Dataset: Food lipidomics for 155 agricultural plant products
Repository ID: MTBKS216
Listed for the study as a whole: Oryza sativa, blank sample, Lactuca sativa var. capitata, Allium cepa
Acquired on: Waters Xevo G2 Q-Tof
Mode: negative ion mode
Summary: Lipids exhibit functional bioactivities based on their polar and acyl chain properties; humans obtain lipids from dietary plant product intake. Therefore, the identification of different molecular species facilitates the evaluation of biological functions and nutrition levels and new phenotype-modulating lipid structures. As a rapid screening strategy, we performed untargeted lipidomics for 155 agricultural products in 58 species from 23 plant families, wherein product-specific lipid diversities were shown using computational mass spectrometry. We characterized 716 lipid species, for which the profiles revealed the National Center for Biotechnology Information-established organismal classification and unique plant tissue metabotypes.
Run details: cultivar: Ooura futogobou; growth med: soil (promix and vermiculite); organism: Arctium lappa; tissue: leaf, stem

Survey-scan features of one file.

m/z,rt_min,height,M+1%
320.720,0.21,2.5e2,-
180.838,0.21,4.8e2,-
322.717,0.21,2.9e2,-
182.923,0.23,5.5e2,-
109.039,0.23,3.5e2,-
222.793,0.24,1.6e2,-
387.120,0.24,2.2e2,-
401.183,0.24,2.0e2,-
179.057,0.25,5.1e2,-
325.099,0.25,5.1e2,-
114.989,0.25,2.7e2,-
115.008,0.25,3.0e2,-
134.046,0.26,5.7e2,-
158.979,0.26,4.0e2,-
137.010,0.26,3.4e2,-
194.081,0.26,2.6e2,-
349.169,0.29,5.7e2,-
109.034,0.29,3.5e2,-
203.036,0.31,3.3e2,-
553.075,0.31,1.5e2,-
448.174,0.34,3.0e2,-
411.207,0.34,2.0e2,-
325.203,0.35,1.6e2,-
210.950,0.38,4.3e2,-
182.841,0.39,2.0e2,-
123.059,0.39,1.9e2,-
765.280,0.40,2.8e2,51
464.126,0.40,2.1e2,-
492.079,0.40,6.2e2,-
136.862,0.40,4.1e2,-
214.155,0.40,2.0e2,-
329.232,0.41,5.3e2,-
206.973,0.41,4.9e2,-
102.949,0.41,5.9e2,-
209.121,0.41,1.8e2,-
249.150,0.42,3.7e2,-
166.911,0.42,2.2e2,-
203.938,0.43,2.0e2,-
178.979,0.43,2.6e2,-
211.133,0.44,5.5e2,-
320.720,0.44,3.2e2,-
299.005,0.45,2.7e2,-
133.065,0.45,2.7e2,-
228.131,0.45,1.7e2,-
191.058,0.45,2.7e2,-
210.951,0.46,6.5e2,-
252.999,0.46,2.6e2,-
322.714,0.46,1.5e2,-
160.842,0.47,3.3e2,-
191.054,0.47,4.4e2,-
137.010,0.47,1.4e2,-
148.051,0.48,1.7e2,-
178.976,0.48,4.7e2,-
214.154,0.48,3.8e2,-
256.957,0.48,2.2e2,-
322.723,0.48,2.9e2,-
353.088,0.49,6.0e2,23
249.153,0.49,2.7e2,-
210.948,0.50,5.0e2,-
515.121,0.50,4.8e2,-
219.847,0.50,4.0e2,-
120.058,0.50,1.8e2,-
136.866,0.51,1.6e2,-
301.041,0.51,1.6e2,-
178.979,0.51,4.0e2,-
239.071,0.51,1.8e2,-
206.973,0.51,3.0e2,-
123.057,0.51,2.1e2,-
180.842,0.52,4.4e2,-
142.883,0.52,2.1e2,-
109.041,0.53,5.5e2,-
221.054,0.53,2.8e2,-
182.919,0.53,3.2e2,-
134.988,0.53,1.7e2,-
146.941,0.55,1.7e2,-
322.716,0.55,5.8e2,-
136.051,0.56,1.6e2,-
219.848,0.56,5.5e2,-
187.862,0.56,2.5e2,-
178.975,0.56,2.4e2,-
320.719,0.56,2.1e2,-
206.977,0.56,3.6e2,-
221.845,0.56,3.4e2,-
256.956,0.57,3.4e2,-
180.922,0.58,2.2e2,-
239.065,0.58,1.9e2,-
160.841,0.58,3.9e2,-
256.952,0.59,3.3e2,-
324.716,0.59,1.6e2,-
210.949,0.59,5.6e2,-
132.869,0.61,5.6e2,-
180.844,0.61,2.8e2,-
529.299,0.61,2.0e2,-
278.740,0.61,1.5e2,-
515.122,0.61,4.4e2,-
189.860,0.61,1.5e2,-
187.858,0.61,2.8e2,-
320.723,0.61,2.5e2,-
191.055,0.62,4.4e2,-
110.043,0.62,2.1e2,-
